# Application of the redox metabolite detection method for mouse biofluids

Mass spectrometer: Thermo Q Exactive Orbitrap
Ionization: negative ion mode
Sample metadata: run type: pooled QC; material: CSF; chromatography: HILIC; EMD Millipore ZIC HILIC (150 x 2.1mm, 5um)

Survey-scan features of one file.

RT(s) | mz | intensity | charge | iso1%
490 | 563.949 | 4.4e4 | - | -
490 | 329.013 | 4.3e4 | - | -
490 | 245.043 | 4.1e4 | - | -
490 | 329.062 | 4.0e4 | - | -
490 | 283.056 | 3.9e4 | - | -
490 | 226.018 | 3.5e4 | - | -
490 | 316.981 | 3.3e4 | - | -
490 | 226.938 | 3.3e4 | - | -
490 | 380.065 | 3.3e4 | - | -
490 | 229.959 | 3.2e4 | - | -
490 | 331.029 | 3.0e4 | - | -
490 | 322.002 | 2.8e4 | - | -
490 | 323.008 | 2.7e4 | - | -
490 | 291.053 | 2.7e4 | - | -
491 | 239.004 | 2.8e5 | - | -
491 | 144.006 | 2.1e5 | - | -
491 | 182.988 | 9.0e4 | - | -
491 | 216.993 | 8.6e4 | - | -
491 | 252.944 | 6.0e4 | - | -
491 | 116.035 | 4.7e4 | - | -
491 | 154.087 | 4.4e4 | - | -
491 | 302.026 | 4.2e4 | - | -
491 | 364.977 | 3.7e4 | - | -
491 | 363.942 | 3.2e4 | - | -
491 | 305.032 | 2.8e4 | - | -
491 | 404.046 | 2.8e4 | - | -
493 | 282.054 | 1.4e5 | - | -
493 | 273.959 | 6.9e4 | - | -
493 | 250.980 | 5.7e4 | - | -
493 | 241.145 | 3.4e4 | - | -
495 | 80.965 | 1.5e5 | - | -
495 | 260.993 | 6.2e4 | - | -
495 | 100.040 | 5.4e4 | - | -
495 | 134.047 | 4.6e4 | - | -
495 | 259.977 | 4.4e4 | - | -
495 | 94.993 | 3.9e4 | - | -
495 | 242.221 | 3.9e4 | - | -
495 | 91.040 | 3.5e4 | - | -
495 | 297.023 | 3.1e4 | - | -
495 | 217.048 | 3.1e4 | - | -
495 | 199.098 | 3.0e4 | - | -
496 | 291.036 | 2.6e5 | 1 | 15
496 | 337.041 | 2.4e5 | - | -
496 | 323.043 | 1.2e5 | - | -
496 | 303.034 | 1.2e5 | - | -
496 | 96.977 | 9.4e4 | - | -
496 | 348.055 | 8.9e4 | 1 | 27
496 | 182.964 | 6.4e4 | - | -
496 | 325.095 | 4.3e4 | - | -
496 | 318.064 | 4.2e4 | - | -
496 | 190.988 | 4.0e4 | - | -
496 | 145.024 | 3.9e4 | - | -
496 | 276.987 | 3.7e4 | - | -
496 | 156.967 | 3.6e4 | - | -
496 | 371.047 | 3.4e4 | - | -
496 | 166.041 | 3.3e4 | - | -
496 | 144.968 | 3.3e4 | - | -
496 | 214.971 | 3.2e4 | - | -
496 | 111.020 | 3.0e4 | - | -
496 | 321.985 | 2.9e4 | - | -
496 | 406.014 | 2.8e4 | - | -
496 | 277.145 | 2.7e4 | - | -
498 | 202.973 | 7.6e4 | - | -
498 | 191.039 | 7.6e4 | - | -
498 | 405.029 | 3.6e4 | - | -
498 | 109.041 | 3.0e4 | - | -
498 | 249.991 | 3.0e4 | - | -
498 | 224.083 | 2.9e4 | - | -
499 | 161.009 | 2.5e5 | - | -
499 | 160.025 | 8.3e4 | - | -
499 | 107.050 | 3.5e4 | - | -
499 | 403.061 | 3.2e4 | - | -
499 | 183.103 | 3.1e4 | - | -
499 | 173.082 | 2.7e4 | - | -
501 | 90.971 | 1.4e5 | - | -
501 | 247.994 | 6.2e4 | - | -
501 | 222.992 | 4.9e4 | - | -
501 | 358.040 | 4.1e4 | - | -
501 | 198.986 | 3.4e4 | - | -
502 | 181.072 | 2.8e5 | - | -
502 | 178.992 | 2.5e5 | - | -
502 | 426.938 | 1.7e5 | 1 | 20
502 | 88.040 | 1.6e5 | - | -
502 | 148.994 | 1.1e5 | - | -
502 | 259.984 | 9.1e4 | - | -
502 | 138.986 | 9.0e4 | - | -
502 | 307.989 | 6.7e4 | - | -
502 | 362.994 | 5.9e4 | - | -
502 | 275.013 | 5.6e4 | - | -
502 | 308.981 | 5.2e4 | - | -
502 | 229.987 | 4.7e4 | - | -
502 | 154.999 | 4.5e4 | - | -
502 | 350.976 | 4.4e4 | - | -
502 | 193.008 | 3.6e4 | - | -
502 | 290.990 | 3.3e4 | - | -
502 | 381.049 | 3.3e4 | - | -
502 | 116.960 | 3.3e4 | - | -
502 | 338.045 | 3.3e4 | - | -
502 | 145.023 | 3.0e4 | - | -
502 | 99.045 | 3.0e4 | - | -
502 | 184.961 | 2.7e4 | - | -
503 | 319.031 | 5.1e4 | - | -
504 | 100.004 | 3.3e4 | - | -
504 | 404.045 | 3.2e4 | - | -
504 | 108.004 | 3.2e4 | - | -
504 | 290.088 | 3.0e4 | - | -
505 | 76.970 | 3.0e5 | - | -
505 | 175.044 | 1.3e5 | - | -
505 | 154.015 | 1.2e5 | - | -
505 | 84.009 | 7.5e4 | - | -
505 | 275.041 | 7.1e4 | - | -
505 | 364.991 | 7.0e4 | - | -
505 | 122.025 | 4.6e4 | - | -
505 | 304.068 | 3.7e4 | - | -
505 | 136.004 | 3.4e4 | - | -
505 | 137.967 | 3.3e4 | - | -
505 | 380.064 | 3.3e4 | - | -
505 | 198.954 | 3.3e4 | - | -
505 | 86.025 | 3.1e4 | - | -
507 | 246.026 | 4.0e4 | - | -
507 | 185.013 | 3.6e4 | - | -
507 | 188.939 | 3.5e4 | - | -
507 | 235.121 | 3.5e4 | - | -
507 | 185.118 | 3.3e4 | - | -
507 | 212.018 | 2.7e4 | - | -
508 | 172.958 | 1.0e5 | - | -
508 | 297.883 | 1.0e5 | - | -
508 | 156.943 | 4.3e4 | - | -
508 | 199.991 | 3.4e4 | - | -
508 | 126.020 | 3.3e4 | - | -
508 | 170.009 | 3.1e4 | - | -
510 | 96.970 | 2.3e5 | - | -
510 | 295.885 | 1.2e5 | - | -
510 | 133.087 | 6.4e4 | - | -
510 | 305.052 | 6.4e4 | - | -
510 | 113.061 | 3.7e4 | - | -
510 | 272.944 | 3.7e4 | - | -
510 | 185.082 | 3.6e4 | - | -
511 | 114.020 | 1.0e5 | - | -
511 | 122.968 | 3.8e4 | - | -
513 | 166.999 | 1.2e5 | - | -
513 | 141.031 | 5.4e4 | - | -
513 | 145.123 | 3.7e4 | - | -
513 | 366.068 | 3.5e4 | - | -
514 | 169.014 | 3.3e5 | - | -
514 | 201.052 | 2.9e5 | - | -
514 | 113.024 | 2.5e5 | - | -
514 | 151.004 | 1.4e5 | - | -
514 | 303.466 | 7.4e4 | - | -
514 | 123.009 | 6.4e4 | - | -
514 | 112.012 | 4.6e4 | - | -
514 | 192.973 | 3.3e4 | - | -
516 | 426.937 | 4.1e5 | 1 | 24
516 | 138.986 | 3.5e5 | - | -
516 | 229.987 | 2.5e5 | - | -
516 | 260.993 | 2.3e5 | - | -
516 | 364.991 | 2.1e5 | 1 | 23
516 | 155.000 | 1.6e5 | - | -
516 | 276.987 | 1.6e5 | - | -
516 | 110.991 | 1.5e5 | - | -
516 | 321.985 | 1.5e5 | - | -
516 | 168.013 | 1.4e5 | - | -
516 | 350.976 | 1.3e5 | - | -
516 | 416.947 | 1.2e5 | - | -
516 | 127.999 | 1.1e5 | - | -
516 | 155.994 | 1.0e5 | - | -
516 | 607.939 | 9.4e4 | - | -
516 | 123.902 | 9.0e4 | - | -
516 | 277.996 | 7.5e4 | - | -
516 | 275.013 | 6.0e4 | - | -
516 | 362.994 | 5.5e4 | - | -
516 | 228.999 | 5.0e4 | - | -
516 | 188.020 | 4.5e4 | - | -
516 | 363.038 | 4.4e4 | - | -
516 | 343.030 | 4.1e4 | - | -
516 | 365.975 | 4.1e4 | - | -
516 | 320.062 | 3.8e4 | - | -
516 | 229.959 | 3.6e4 | - | -
516 | 184.961 | 3.5e4 | - | -
516 | 103.999 | 3.4e4 | - | -
516 | 150.002 | 3.2e4 | - | -
516 | 165.997 | 3.0e4 | - | -
516 | 340.204 | 2.9e4 | - | -
516 | 187.061 | 2.9e4 | - | -
517 | 381.981 | 1.7e5 | - | -
517 | 254.015 | 1.6e5 | - | -
517 | 231.062 | 4.4e4 | - | -
517 | 249.025 | 4.2e4 | - | -
517 | 255.992 | 3.9e4 | - | -
517 | 275.054 | 3.5e4 | - | -
517 | 93.019 | 2.8e4 | - | -
519 | 152.981 | 7.9e4 | - | -
519 | 213.186 | 5.5e4 | - | -
519 | 213.002 | 5.1e4 | - | -
519 | 169.087 | 3.8e4 | - | -
519 | 153.019 | 3.4e4 | - | -
519 | 122.033 | 3.1e4 | - | -
519 | 172.025 | 3.0e4 | - | -
519 | 96.985 | 2.8e4 | - | -
520 | 95.014 | 5.7e4 | - | -
520 | 135.945 | 5.1e4 | - | -
520 | 187.098 | 4.6e4 | - | -
520 | 385.981 | 4.5e4 | - | -
520 | 149.046 | 4.3e4 | - | -
520 | 134.047 | 4.0e4 | - | -
520 | 164.981 | 2.9e4 | - | -
520 | 223.997 | 2.7e4 | - | -
521 | 440.152 | 2.0e5 | - | -
521 | 323.079 | 1.8e5 | 1 | 15
521 | 426.937 | 1.6e5 | - | -
521 | 335.043 | 1.2e5 | - | -
521 | 416.947 | 8.4e4 | - | -
521 | 364.991 | 4.6e4 | - | -
521 | 322.083 | 3.7e4 | - | -
521 | 276.987 | 3.6e4 | - | -
521 | 334.047 | 3.2e4 | - | -
521 | 351.074 | 3.1e4 | - | -
521 | 378.085 | 2.8e4 | - | -
522 | 383.047 | 2.8e5 | 1 | 13
522 | 195.051 | 2.6e5 | - | -
522 | 279.053 | 1.7e5 | - | -
522 | 143.035 | 1.3e5 | - | -
522 | 347.026 | 8.8e4 | - | -
522 | 332.062 | 8.8e4 | - | -
522 | 380.047 | 6.3e4 | 1 | 30
522 | 365.054 | 5.7e4 | 1 | 24
522 | 352.094 | 5.7e4 | - | -
522 | 141.017 | 4.6e4 | - | -
522 | 302.052 | 4.1e4 | - | -
522 | 278.057 | 4.1e4 | - | -
522 | 333.046 | 4.0e4 | - | -
522 | 148.994 | 3.2e4 | - | -
522 | 330.081 | 3.1e4 | - | -
523 | 353.090 | 2.0e5 | 1 | 15
523 | 366.110 | 5.4e4 | - | -
523 | 379.069 | 2.6e5 | 1 | 10
523 | 367.106 | 2.1e5 | - | -
523 | 118.051 | 1.7e5 | - | -
523 | 283.030 | 9.3e4 | - | -
523 | 127.004 | 7.0e4 | - | -
523 | 401.058 | 6.9e4 | - | -
523 | 378.073 | 6.7e4 | - | -
523 | 184.991 | 6.7e4 | - | -
523 | 130.999 | 4.4e4 | - | -
523 | 162.041 | 4.3e4 | - | -
523 | 397.080 | 3.9e4 | - | -
523 | 154.947 | 3.9e4 | - | -
523 | 113.036 | 3.7e4 | - | -
523 | 294.994 | 3.6e4 | - | -
523 | 441.154 | 3.5e4 | - | -
523 | 298.114 | 3.2e4 | - | -
523 | 405.968 | 3.2e4 | - | -
523 | 309.064 | 3.1e4 | - | -
523 | 483.112 | 2.9e4 | - | -
523 | 361.008 | 2.7e4 | - | -
524 | 353.073 | 5.9e4 | - | -
524 | 357.068 | 5.6e4 | - | -
525 | 219.070 | 3.7e5 | 2 | 22
525 | 179.056 | 2.7e5 | - | -
525 | 123.061 | 6.4e4 | - | -
525 | 187.022 | 5.7e4 | - | -
525 | 461.131 | 5.5e4 | - | -
525 | 102.056 | 4.7e4 | - | -
525 | 119.050 | 4.3e4 | - | -
525 | 343.042 | 4.2e4 | - | -
525 | 269.014 | 3.7e4 | - | -
525 | 371.084 | 3.1e4 | - | -
526 | 153.017 | 4.2e4 | - | -
526 | 149.097 | 3.4e4 | - | -
526 | 74.994 | 3.1e4 | - | -
528 | 426.938 | 2.0e5 | - | -
528 | 229.986 | 1.2e5 | - | -
528 | 260.993 | 1.1e5 | - | -
528 | 335.043 | 9.7e4 | - | -
528 | 321.985 | 8.9e4 | - | -
528 | 157.087 | 7.9e4 | - | -
528 | 416.947 | 6.7e4 | - | -
528 | 364.991 | 6.3e4 | - | -
528 | 279.053 | 4.8e4 | - | -
528 | 137.036 | 4.2e4 | - | -
528 | 185.082 | 3.7e4 | - | -
528 | 334.047 | 3.7e4 | - | -
528 | 93.019 | 3.1e4 | - | -
529 | 362.078 | 5.9e4 | - | -
529 | 615.183 | 4.1e4 | - | -
529 | 192.023 | 3.4e5 | - | -
529 | 163.073 | 2.9e5 | - | -
529 | 363.074 | 2.7e5 | 1 | 18
529 | 154.062 | 2.5e5 | - | -
529 | 341.073 | 1.6e5 | 1 | 17
529 | 339.057 | 1.1e5 | 1 | 16
529 | 92.022 | 5.9e4 | - | -
529 | 363.056 | 5.6e4 | - | -
529 | 125.024 | 4.7e4 | - | -
529 | 382.063 | 4.4e4 | - | -
529 | 371.023 | 4.3e4 | - | -
529 | 127.076 | 4.0e4 | - | -
529 | 366.068 | 3.8e4 | - | -
529 | 374.054 | 3.2e4 | - | -
530 | 395.021 | 9.9e4 | - | -
531 | 71.014 | 4.0e5 | - | -
531 | 349.059 | 2.3e5 | 1 | 12
531 | 235.170 | 8.0e4 | 1 | 22
531 | 128.997 | 5.7e4 | - | -
531 | 137.024 | 4.2e4 | - | -
532 | 407.045 | 4.6e4 | - | -
532 | 119.035 | 4.1e5 | - | -
532 | 128.035 | 2.4e5 | - | -
532 | 87.045 | 1.6e5 | - | -
532 | 389.034 | 1.6e5 | 1 | 21
532 | 327.033 | 1.1e5 | - | -
532 | 155.108 | 5.3e4 | - | -
532 | 135.045 | 5.3e4 | - | -
532 | 587.048 | 5.2e4 | - | -
532 | 348.062 | 5.0e4 | - | -
532 | 305.051 | 3.6e4 | - | -
532 | 241.144 | 3.2e4 | - | -
532 | 389.003 | 3.2e4 | - | -
532 | 586.041 | 2.9e4 | - | -
532 | 388.006 | 2.8e4 | - | -
532 | 345.044 | 2.7e4 | - | -
533 | 278.002 | 3.5e4 | - | -
534 | 121.029 | 3.7e5 | - | -
534 | 80.965 | 1.6e5 | - | -
534 | 218.031 | 1.4e5 | - | -
534 | 158.127 | 8.4e4 | - | -
534 | 284.267 | 8.0e4 | - | -
534 | 349.042 | 6.9e4 | - | -
534 | 130.062 | 5.9e4 | - | -
534 | 353.993 | 4.4e4 | - | -
534 | 334.076 | 4.3e4 | - | -
534 | 389.053 | 3.5e4 | - | -
534 | 394.064 | 3.3e4 | - | -
534 | 471.026 | 3.3e4 | - | -
534 | 299.880 | 3.3e4 | - | -
534 | 586.020 | 3.2e4 | - | -
535 | 426.937 | 3.3e5 | - | -
535 | 321.985 | 3.7e4 | - | -
535 | 332.062 | 3.5e4 | - | -
535 | 201.021 | 3.8e5 | - | -
535 | 372.031 | 3.7e5 | - | -
535 | 365.037 | 2.6e5 | 1 | 22
535 | 278.998 | 2.3e5 | - | -
535 | 260.992 | 1.8e5 | - | -
535 | 233.155 | 1.7e5 | - | -
535 | 335.043 | 1.3e5 | - | -
535 | 319.048 | 1.2e5 | - | -
535 | 276.987 | 1.0e5 | - | -
535 | 347.043 | 9.1e4 | - | -
535 | 592.980 | 8.7e4 | - | -
535 | 534.078 | 6.2e4 | - | -
535 | 394.052 | 5.9e4 | - | -
535 | 564.028 | 5.7e4 | - | -
535 | 416.947 | 5.0e4 | - | -
535 | 409.044 | 4.9e4 | - | -
535 | 298.046 | 4.8e4 | - | -
535 | 333.050 | 4.3e4 | - | -
536 | 515.232 | 1.3e5 | - | -
537 | 189.004 | 3.2e5 | - | -
537 | 88.040 | 1.9e5 | - | -
537 | 570.046 | 1.7e5 | - | -
537 | 769.070 | 1.6e5 | - | -
537 | 441.180 | 1.6e5 | 1 | 47
537 | 96.977 | 1.2e5 | - | -
537 | 357.027 | 9.9e4 | - | -
537 | 587.027 | 7.0e4 | - | -
537 | 381.025 | 6.7e4 | - | -
537 | 229.977 | 6.7e4 | - | -
538 | 393.049 | 3.8e5 | - | -
538 | 165.019 | 2.8e5 | - | -
538 | 265.148 | 2.4e5 | - | -
538 | 501.216 | 2.3e5 | 1 | 29
538 | 390.050 | 8.4e4 | - | -
540 | 86.001 | 2.3e5 | - | -
540 | 259.984 | 2.2e5 | - | -
540 | 260.992 | 2.1e5 | - | -
540 | 168.082 | 2.0e5 | - | -
540 | 102.020 | 1.7e5 | - | -
540 | 259.977 | 1.3e5 | - | -
540 | 261.149 | 1.0e5 | - | -
540 | 369.057 | 1.0e5 | - | -
540 | 284.267 | 9.8e4 | - | -
540 | 362.048 | 9.2e4 | - | -
540 | 392.064 | 8.5e4 | - | -
540 | 339.056 | 8.1e4 | - | -
541 | 350.049 | 2.6e5 | - | -
541 | 239.059 | 1.2e5 | - | -
541 | 392.053 | 1.2e5 | - | -
541 | 331.072 | 1.0e5 | - | -
541 | 389.003 | 9.6e4 | - | -
544 | 131.035 | 3.3e5 | - | -
544 | 300.040 | 2.7e5 | - | -
544 | 534.079 | 1.2e5 | - | -
544 | 436.024 | 1.1e5 | - | -
545 | 533.059 | 5.8e4 | - | -
546 | 117.008 | 4.1e5 | - | -
546 | 389.014 | 3.5e5 | 1 | 34
546 | 487.201 | 3.5e5 | - | -
546 | 73.029 | 3.2e5 | - | -
546 | 437.020 | 3.0e5 | 1 | 5
